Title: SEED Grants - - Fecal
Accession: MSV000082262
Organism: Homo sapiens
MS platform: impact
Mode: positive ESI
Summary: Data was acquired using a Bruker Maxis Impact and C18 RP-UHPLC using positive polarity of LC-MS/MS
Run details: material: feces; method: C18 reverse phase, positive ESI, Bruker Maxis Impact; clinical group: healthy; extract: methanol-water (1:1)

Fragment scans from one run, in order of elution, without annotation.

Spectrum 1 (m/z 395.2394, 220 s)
mass/charge;Abundance
89.063;45
105.037;100
133.090;33
149.064;57
163.081;24
189.141;30
193.087;44
197.018;40
215.030;69
230.075;29
249.169;27
267.062;36
267.181;32
280.126;31
285.074;73
289.128;32
393.200;64
393.232;37

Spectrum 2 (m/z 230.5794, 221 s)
mass/charge;Abundance
77.041;7
95.052;10
105.037;100
106.040;9
117.005;3
119.005;2
145.022;3
149.064;53
150.068;6
160.996;11
163.033;5
179.007;28
180.010;2
181.044;3
197.018;46
198.021;4
215.029;59
216.032;5

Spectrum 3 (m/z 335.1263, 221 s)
mass/charge;Abundance
105.037;90
106.040;7
145.021;9
149.064;18
160.996;12
163.033;20
179.007;24
181.044;14
197.019;40
207.060;15
215.030;56
216.033;4
225.072;10
230.078;100
249.051;7
267.063;37
285.074;49
286.077;5

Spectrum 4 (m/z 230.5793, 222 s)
mass/charge;Abundance
77.041;7
95.052;10
100.994;2
105.037;100
106.040;10
117.005;2
119.005;3
149.065;53
150.068;7
160.996;12
163.033;5
179.007;25
180.011;3
181.044;2
197.019;45
198.023;4
215.030;59
216.033;6

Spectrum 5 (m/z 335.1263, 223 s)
mass/charge;Abundance
105.037;94
106.040;7
145.022;9
149.064;19
160.996;11
163.033;22
179.007;24
181.044;15
197.019;42
207.061;15
215.030;61
225.072;10
230.078;100
249.052;7
267.063;38
268.066;5
285.074;52
286.078;5

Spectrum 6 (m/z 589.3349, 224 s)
mass/charge;Abundance
89.062;7
133.090;7
177.118;2
217.112;3
261.139;4
305.167;4
349.196;5
393.223;5
437.251;5
481.278;3
564.312;6
564.812;3
565.308;2
586.324;96
586.827;56
587.327;23
587.828;7
589.333;100

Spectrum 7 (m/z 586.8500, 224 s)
mass/charge;Abundance
87.047;19
89.062;76
111.047;19
133.090;100
155.075;24
177.118;35
199.103;16
217.112;25
243.131;18
261.140;32
287.157;17
305.167;33
349.195;37
393.223;46
437.251;43
481.278;27
564.311;43
564.813;20

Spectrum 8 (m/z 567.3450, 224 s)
mass/charge;Abundance
87.046;14
89.062;55
111.047;13
113.063;9
133.090;70
137.064;10
155.075;17
177.117;21
199.103;10
243.132;8
287.159;9
349.194;10
393.223;12
437.251;14
481.278;9
564.311;100
564.812;54
565.314;29

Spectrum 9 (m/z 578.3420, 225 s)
mass/charge;Abundance
87.047;18
89.063;80
111.047;17
133.090;100
155.075;20
177.118;35
199.103;14
217.111;24
243.131;16
261.139;27
287.158;12
305.167;31
349.195;35
365.149;17
393.223;42
437.251;37
481.279;25
578.337;21

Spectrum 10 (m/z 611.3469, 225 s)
mass/charge;Abundance
89.062;7
133.090;10
155.075;2
177.118;3
217.112;3
261.140;4
305.167;5
349.195;6
393.222;7
437.250;6
481.278;4
586.325;4
586.827;2
608.338;85
608.840;51
609.341;26
609.841;7
611.347;100

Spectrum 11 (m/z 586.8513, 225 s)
mass/charge;Abundance
87.047;21
89.062;80
111.047;18
133.090;100
137.063;12
155.075;23
177.118;33
199.103;12
217.112;17
243.130;17
261.140;25
287.158;12
305.167;27
349.195;32
393.223;39
437.251;39
481.278;29
564.312;20

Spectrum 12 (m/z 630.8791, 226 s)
mass/charge;Abundance
87.046;13
89.062;68
133.090;100
155.076;20
177.118;39
181.056;36
217.112;21
243.130;14
261.140;31
287.158;19
305.167;40
331.186;16
349.196;41
393.223;50
437.251;53
481.279;42
525.307;17
608.339;18

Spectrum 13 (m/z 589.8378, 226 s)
mass/charge;Abundance
87.047;7
89.062;30
111.047;7
133.090;40
155.075;8
177.118;12
261.139;8
305.167;9
349.195;11
393.223;14
437.251;15
481.279;11
586.325;47
586.826;76
587.328;30
587.828;10
588.324;6
589.835;100

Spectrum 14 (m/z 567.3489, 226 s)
mass/charge;Abundance
87.048;24
89.062;97
111.047;19
133.090;98
155.075;21
177.118;37
181.056;44
267.130;24
301.106;14
321.177;21
323.160;24
323.191;16
325.171;14
325.208;18
437.251;15
564.311;100
564.814;46
565.320;64

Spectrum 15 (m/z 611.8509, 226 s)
mass/charge;Abundance
89.063;10
133.090;12
177.118;4
217.112;5
261.139;7
305.167;8
349.195;8
393.223;11
437.251;11
481.278;7
586.324;5
586.826;4
608.339;81
608.840;89
609.341;39
609.842;13
610.338;7
611.849;100

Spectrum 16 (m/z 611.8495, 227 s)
mass/charge;Abundance
89.063;12
133.090;15
177.118;4
217.112;6
261.139;8
305.168;9
349.195;10
393.223;12
437.251;14
481.278;9
525.306;5
586.324;5
608.338;79
608.840;88
609.341;38
609.842;13
610.339;7
611.849;100

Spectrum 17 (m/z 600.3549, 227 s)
mass/charge;Abundance
87.047;16
89.062;74
111.047;15
133.090;100
155.075;17
177.118;30
217.111;14
243.132;13
261.139;23
301.106;13
305.167;30
349.196;30
393.223;37
437.251;41
481.278;29
525.307;13
597.368;14
600.349;20

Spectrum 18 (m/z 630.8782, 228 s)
mass/charge;Abundance
87.047;13
89.062;63
133.090;100
155.075;18
177.118;32
181.056;17
199.102;11
217.112;15
243.130;12
261.140;23
287.158;14
305.167;26
349.195;25
393.222;30
437.250;33
481.278;23
525.306;12
608.341;18

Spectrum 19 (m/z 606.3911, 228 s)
mass/charge;Abundance
87.047;19
89.062;66
111.047;16
133.090;100
155.075;18
177.118;36
199.102;12
217.112;20
243.131;13
261.139;26
287.158;14
305.167;30
349.194;36
393.222;46
437.250;49
481.279;39
525.306;20
586.325;24

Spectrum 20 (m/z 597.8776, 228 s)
mass/charge;Abundance
87.047;18
89.062;76
111.047;16
133.090;100
155.075;15
177.118;32
217.111;17
239.157;12
261.139;26
301.107;14
305.167;31
349.196;32
351.188;14
393.222;40
437.250;47
481.279;33
525.303;18
595.360;17

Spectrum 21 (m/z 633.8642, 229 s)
mass/charge;Abundance
89.062;10
133.090;12
217.112;4
261.140;5
305.167;6
349.195;6
393.223;8
437.251;9
481.278;7
525.305;4
608.339;5
608.840;4
630.352;82
630.854;87
631.355;37
631.857;13
632.354;7
633.863;100

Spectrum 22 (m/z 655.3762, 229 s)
mass/charge;Abundance
87.047;2
89.062;8
133.090;12
155.075;2
177.118;4
261.139;3
305.167;4
349.195;4
393.223;5
437.251;6
481.279;5
525.306;3
630.353;2
652.366;75
652.868;47
653.369;25
653.870;8
655.375;100

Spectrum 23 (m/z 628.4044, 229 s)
mass/charge;Abundance
87.047;19
89.062;69
133.090;100
155.075;17
177.118;40
199.102;14
217.112;18
243.130;17
261.139;29
287.158;17
305.168;34
349.195;33
393.223;41
437.251;48
481.279;46
525.306;27
608.339;27
608.840;17

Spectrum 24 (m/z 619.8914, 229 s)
mass/charge;Abundance
87.047;17
89.062;71
111.047;14
133.090;100
155.075;17
177.118;33
243.131;15
261.139;20
305.167;23
349.194;26
393.222;37
437.249;37
476.010;15
478.005;30
481.278;28
525.306;17
540.024;75
558.033;24

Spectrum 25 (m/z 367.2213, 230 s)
mass/charge;Abundance
167.077;6
197.019;5
215.030;9
233.121;5
249.153;5
251.134;41
252.137;7
291.166;5
293.147;6
309.175;4
321.028;5
347.193;5
349.212;32
350.213;7
365.165;11
365.206;39
365.254;5
367.221;100

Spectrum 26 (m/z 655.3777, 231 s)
mass/charge;Abundance
89.062;5
133.090;8
177.118;3
217.112;2
261.140;3
305.168;3
349.195;3
393.223;4
437.251;5
481.278;5
525.307;3
630.354;3
630.854;2
652.367;78
652.869;50
653.370;24
653.871;8
655.376;100

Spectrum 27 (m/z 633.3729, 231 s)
mass/charge;Abundance
87.047;10
89.062;41
111.048;9
133.090;61
137.064;8
155.075;9
177.118;21
199.104;7
305.168;7
349.196;6
393.224;9
437.251;11
481.278;11
525.306;7
630.354;100
630.855;63
631.356;29
631.859;9

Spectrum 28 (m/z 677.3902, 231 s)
mass/charge;Abundance
89.063;8
133.090;11
155.075;2
177.118;4
261.140;3
305.168;4
349.195;4
393.223;5
437.251;6
481.279;6
525.307;5
569.334;2
652.368;2
674.381;68
674.883;45
675.383;22
675.884;7
677.390;100

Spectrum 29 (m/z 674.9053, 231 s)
mass/charge;Abundance
87.046;10
89.063;55
111.048;10
133.090;100
137.064;10
155.075;14
177.118;40
243.131;10
261.141;13
287.159;12
305.167;16
331.186;10
349.195;17
393.223;20
437.251;24
481.279;25
525.307;16
569.333;9

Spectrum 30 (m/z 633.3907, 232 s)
mass/charge;Abundance
87.047;15
89.063;62
111.047;10
113.063;8
133.090;100
137.065;13
155.076;12
177.118;24
195.129;7
199.103;8
243.131;8
287.159;7
437.251;8
481.278;8
525.306;7
630.354;55
630.855;33
631.357;17

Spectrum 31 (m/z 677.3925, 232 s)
mass/charge;Abundance
89.062;6
133.090;8
177.118;3
217.112;2
261.140;3
305.168;3
349.195;4
393.223;4
437.251;5
481.279;4
525.306;3
569.333;2
652.367;2
674.381;67
674.883;47
675.384;22
675.886;7
677.390;100

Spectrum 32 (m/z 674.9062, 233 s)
mass/charge;Abundance
87.047;15
89.062;55
111.047;11
133.090;100
155.075;12
177.118;38
199.102;10
243.131;12
261.140;17
287.159;13
305.168;19
331.186;12
349.196;22
393.223;24
437.251;28
481.279;29
525.307;20
652.367;12

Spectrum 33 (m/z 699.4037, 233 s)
mass/charge;Abundance
87.047;2
89.063;8
133.090;12
177.118;5
261.141;3
305.168;4
349.195;5
393.223;5
437.250;7
481.279;7
482.283;2
525.306;5
569.336;3
696.395;62
696.897;44
697.398;23
697.899;8
699.404;100

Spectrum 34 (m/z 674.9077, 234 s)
mass/charge;Abundance
87.047;15
89.062;64
111.047;11
133.090;100
155.076;13
177.118;36
199.103;11
243.131;12
261.141;14
287.159;12
305.168;20
349.196;21
393.223;23
437.252;31
481.280;29
525.308;21
569.335;11
652.369;11

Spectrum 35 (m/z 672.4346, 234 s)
mass/charge;Abundance
87.047;12
89.063;57
133.090;100
155.076;13
177.118;40
199.103;10
217.112;12
243.131;11
261.140;16
283.186;10
287.159;13
305.168;22
349.196;24
393.223;28
437.251;35
481.279;35
525.307;27
569.336;14

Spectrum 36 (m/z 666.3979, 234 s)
mass/charge;Abundance
87.047;16
89.063;63
111.047;11
133.090;100
137.064;10
155.075;12
177.118;38
199.102;9
239.157;10
261.140;12
287.159;11
305.168;16
349.196;17
393.223;19
437.252;25
481.280;23
525.309;17
666.393;12

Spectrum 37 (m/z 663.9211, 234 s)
mass/charge;Abundance
87.047;17
89.063;54
111.047;9
133.091;100
155.076;14
177.118;34
239.159;9
261.140;14
283.185;9
287.160;10
305.168;17
343.176;10
349.196;20
351.227;10
393.222;21
437.251;24
481.278;26
525.305;17

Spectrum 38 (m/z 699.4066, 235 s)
mass/charge;Abundance
89.063;6
133.090;10
177.118;4
217.112;2
261.140;3
305.168;4
349.196;5
393.224;5
437.251;6
481.279;6
525.308;5
569.334;3
674.382;2
696.396;65
696.897;44
697.398;22
697.900;7
699.405;100

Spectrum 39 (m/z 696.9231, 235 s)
mass/charge;Abundance
87.047;13
89.063;63
111.048;9
133.090;100
155.076;11
177.118;39
199.103;10
243.131;11
261.140;14
287.160;11
305.169;17
331.187;10
349.196;21
393.224;22
437.252;28
481.280;29
525.308;22
569.336;12

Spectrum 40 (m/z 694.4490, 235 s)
mass/charge;Abundance
87.047;11
89.063;53
133.090;100
155.075;13
177.119;41
199.103;9
239.158;9
243.131;12
261.140;15
287.159;13
305.168;20
331.187;11
349.196;23
393.225;26
437.252;31
481.279;34
525.309;28
569.335;15

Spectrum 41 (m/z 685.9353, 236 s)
mass/charge;Abundance
87.047;15
89.063;55
111.048;10
133.090;100
155.076;14
177.118;37
199.104;9
243.131;10
261.139;10
283.186;10
287.158;10
305.169;15
349.196;18
393.224;19
437.253;23
481.280;20
525.307;16
569.335;9

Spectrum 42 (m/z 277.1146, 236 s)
mass/charge;Abundance
105.036;21
107.052;100
107.087;20
123.085;15
133.069;42
145.106;13
146.101;26
147.086;27
147.120;15
149.102;15
159.097;15
160.118;16
203.067;18
234.958;14
241.084;17
259.094;30
275.187;15
277.111;45

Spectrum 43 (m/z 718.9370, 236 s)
mass/charge;Abundance
87.047;12
89.063;51
133.090;100
137.064;9
155.076;12
177.118;42
199.104;9
261.141;11
287.158;10
305.169;16
331.186;10
349.196;17
375.215;10
393.224;17
437.252;20
481.279;21
525.307;19
569.335;11

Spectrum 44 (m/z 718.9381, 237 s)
mass/charge;Abundance
87.047;12
89.063;59
133.091;100
155.076;12
177.118;41
199.104;9
243.132;10
261.141;11
283.186;9
287.159;11
305.169;15
331.187;9
349.197;18
393.225;20
437.252;24
481.281;25
525.308;22
569.336;12

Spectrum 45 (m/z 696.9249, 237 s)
mass/charge;Abundance
87.047;13
89.063;63
111.048;8
131.075;9
133.091;100
155.076;13
177.119;42
261.140;9
283.186;9
287.160;11
305.168;12
331.188;9
349.197;12
393.224;12
437.253;18
481.281;22
525.309;18
569.336;12

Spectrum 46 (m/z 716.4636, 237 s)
mass/charge;Abundance
87.047;12
89.063;57
133.091;100
155.076;11
177.119;41
239.157;9
243.132;10
261.140;13
283.185;9
287.159;11
305.169;18
331.187;11
349.197;20
393.225;23
437.253;27
481.280;29
525.308;25
569.337;15

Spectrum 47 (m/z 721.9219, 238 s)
mass/charge;Abundance
87.047;3
89.063;10
133.090;17
177.118;7
261.140;4
305.169;7
349.196;8
393.224;8
437.252;10
481.280;12
525.308;10
569.336;6
718.411;51
718.913;51
719.415;24
719.916;9
720.412;5
721.922;100

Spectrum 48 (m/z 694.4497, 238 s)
mass/charge;Abundance
87.047;16
89.063;65
131.075;11
133.090;100
137.064;11
155.076;15
177.118;41
239.158;10
261.142;10
283.186;8
287.160;11
305.169;12
349.198;16
393.226;19
437.253;20
481.281;22
525.309;19
569.338;14

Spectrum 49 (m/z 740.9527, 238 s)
mass/charge;Abundance
87.047;12
89.063;55
133.091;100
155.076;11
177.119;42
221.147;8
261.141;9
283.186;9
287.159;10
305.169;13
331.188;8
349.197;16
375.216;8
393.225;18
437.253;19
481.280;22
525.309;20
569.335;12

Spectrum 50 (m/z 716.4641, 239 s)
mass/charge;Abundance
87.047;15
89.063;59
131.075;9
133.091;100
155.076;10
177.119;43
261.140;11
283.186;9
287.160;9
305.170;12
331.186;9
349.198;19
393.225;20
437.253;25
481.281;31
525.309;27
569.336;19
613.365;10

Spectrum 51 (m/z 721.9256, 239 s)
mass/charge;Abundance
87.047;5
89.063;22
133.091;37
177.119;14
261.141;4
305.168;7
349.196;7
393.224;10
437.253;11
481.281;13
525.309;14
569.337;9
613.362;5
718.412;38
718.914;41
719.415;20
719.917;7
721.922;100

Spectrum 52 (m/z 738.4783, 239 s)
mass/charge;Abundance
87.047;12
89.063;52
133.091;100
155.076;10
177.119;44
221.147;9
261.141;11
283.186;9
287.160;10
305.169;14
331.187;10
349.197;20
393.225;21
437.253;24
481.281;29
525.309;25
569.337;17
613.363;9

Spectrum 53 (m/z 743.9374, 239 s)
mass/charge;Abundance
89.063;10
133.090;17
177.119;7
261.141;4
305.169;6
349.197;7
393.225;7
437.253;9
481.280;10
525.308;10
569.336;6
613.365;3
740.426;40
740.928;41
741.428;22
741.930;7
742.428;4
743.936;100

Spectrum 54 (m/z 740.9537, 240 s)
mass/charge;Abundance
87.047;16
89.063;57
133.090;100
155.076;10
177.119;42
239.158;8
261.141;8
283.187;9
287.160;9
305.169;13
331.189;9
349.197;14
393.225;16
437.253;18
481.280;23
525.309;20
569.337;15
613.366;8

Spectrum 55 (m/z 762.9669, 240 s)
mass/charge;Abundance
87.047;10
89.063;51
133.090;100
155.076;10
175.103;8
177.119;44
221.147;9
261.142;8
283.186;8
287.159;8
305.169;11
331.188;9
349.196;15
393.225;14
437.253;18
481.280;18
525.309;17
569.337;13

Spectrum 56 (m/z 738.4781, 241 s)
mass/charge;Abundance
87.047;13
89.063;57
131.074;9
133.091;100
155.076;10
177.119;41
221.146;9
261.141;10
287.159;9
305.169;13
331.187;9
349.197;16
393.224;18
437.253;22
481.282;27
525.310;24
569.337;20
613.366;10

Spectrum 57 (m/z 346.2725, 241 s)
mass/charge;Abundance
60.048;32
93.074;33
95.088;38
97.104;35
99.084;35
109.105;56
125.102;70
133.106;33
137.101;32
142.127;82
155.112;95
160.139;77
173.126;60
189.117;41
196.142;100
211.141;32
214.153;41
346.270;69

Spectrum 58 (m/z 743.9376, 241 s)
mass/charge;Abundance
87.047;7
89.063;24
133.091;44
155.076;4
177.119;16
305.171;6
349.196;7
393.225;8
437.253;11
481.281;13
525.309;13
569.338;10
613.365;6
740.425;31
740.928;32
741.428;19
741.929;6
743.937;100

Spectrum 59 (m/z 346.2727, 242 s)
mass/charge;Abundance
60.048;53
95.089;39
97.104;37
107.088;49
109.104;52
123.085;33
125.100;86
137.100;30
142.128;96
155.113;87
160.139;100
173.124;65
189.121;51
196.141;99
211.142;37
214.152;47
293.226;30
346.273;63

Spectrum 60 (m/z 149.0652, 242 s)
mass/charge;Abundance
77.042;16
91.059;7
95.053;29
105.039;100
105.074;3
106.042;10
149.064;22

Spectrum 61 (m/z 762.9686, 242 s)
mass/charge;Abundance
87.048;11
89.063;51
131.075;9
133.091;100
155.076;11
175.103;9
177.119;44
181.056;18
221.147;9
305.170;9
331.187;8
349.197;10
393.225;14
437.254;15
481.282;20
525.310;19
569.339;15
613.366;8

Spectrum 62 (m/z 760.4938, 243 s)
mass/charge;Abundance
87.048;15
89.063;57
131.076;10
133.091;100
155.076;13
177.119;47
181.056;31
221.148;10
305.170;13
331.188;10
346.274;13
349.199;15
393.226;16
437.253;20
481.280;23
525.310;24
569.337;21
613.367;14

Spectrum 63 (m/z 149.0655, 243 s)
mass/charge;Abundance
77.042;23
91.057;3
95.053;27
105.039;100
106.039;6
149.067;23

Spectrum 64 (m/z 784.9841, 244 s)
mass/charge;Abundance
87.047;12
89.063;50
131.075;9
133.091;100
134.094;8
177.119;47
221.147;9
239.158;8
283.186;9
305.169;10
331.189;8
349.198;12
393.225;14
437.255;17
481.282;21
525.311;21
569.338;17
613.367;11

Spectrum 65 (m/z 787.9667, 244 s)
mass/charge;Abundance
89.063;15
133.091;27
177.119;11
305.171;4
349.199;6
393.226;7
437.254;9
481.283;11
525.310;11
569.338;10
613.366;5
657.395;4
784.456;23
784.958;24
785.458;14
785.961;5
786.455;4
787.967;100

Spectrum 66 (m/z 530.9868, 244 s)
mass/charge;Abundance
87.048;21
89.063;83
95.053;12
133.091;100
137.065;16
155.076;13
177.120;34
180.110;19
217.114;13
261.141;16
305.170;20
349.196;31
393.225;32
437.254;45
481.283;52
482.283;17
525.310;48
526.316;13

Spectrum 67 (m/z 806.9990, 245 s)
mass/charge;Abundance
87.047;14
89.063;50
131.075;8
133.091;100
175.104;9
177.119;46
221.147;10
283.186;9
305.170;8
349.199;10
375.217;9
393.226;13
437.255;16
481.282;17
525.311;19
569.338;18
613.369;14
657.395;8

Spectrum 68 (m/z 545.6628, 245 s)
mass/charge;Abundance
87.047;19
89.063;89
95.053;12
111.048;14
133.091;100
137.066;13
155.076;12
177.120;35
261.142;17
305.169;24
337.119;40
349.197;30
393.226;39
437.254;57
481.282;62
482.286;11
525.309;58
526.314;17

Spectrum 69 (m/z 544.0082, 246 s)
mass/charge;Abundance
87.047;23
89.063;96
133.091;100
137.065;15
177.119;39
233.086;14
261.140;16
305.169;23
337.120;35
349.198;32
393.224;30
437.255;44
481.282;53
525.309;56
526.317;15
541.283;14
541.325;21
542.334;14

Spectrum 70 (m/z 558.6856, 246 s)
mass/charge;Abundance
87.048;17
89.063;77
133.091;100
137.065;14
155.077;12
177.119;37
199.103;10
261.142;18
305.168;20
335.196;11
337.118;12
349.198;30
393.227;31
437.254;39
481.283;60
482.287;14
525.310;54
526.314;13

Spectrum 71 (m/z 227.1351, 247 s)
mass/charge;Abundance
79.056;52
91.056;35
93.073;100
95.052;33
95.089;97
105.037;100
105.073;52
107.052;40
107.088;59
117.073;33
119.089;29
121.106;29
133.105;28
135.085;26
135.121;84
145.106;95
149.064;88
163.116;90

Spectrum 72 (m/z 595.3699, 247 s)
mass/charge;Abundance
126.095;2
133.090;1
166.092;3
180.108;2
184.080;4
303.181;2
343.177;4
344.184;9
345.193;50
346.196;11
347.199;1
468.265;1
469.272;2
470.282;100
471.285;32
472.287;5
593.353;6
595.370;84

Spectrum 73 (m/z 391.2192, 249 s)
mass/charge;Abundance
107.088;1
119.088;1
123.084;2
125.098;4
149.101;2
151.078;2
189.116;2
227.135;3
235.100;2
245.144;2
247.136;1
251.131;3
373.209;8
374.214;2
375.224;1
389.211;8
389.262;100
391.220;45

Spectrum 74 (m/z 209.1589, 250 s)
mass/charge;Abundance
77.040;7
79.057;3
93.072;4
95.051;9
95.088;2
105.036;100
105.073;6
106.041;2
107.086;4
109.071;3
115.009;2
121.105;3
133.103;5
149.064;45
152.132;2
166.150;4
174.987;2
203.102;3
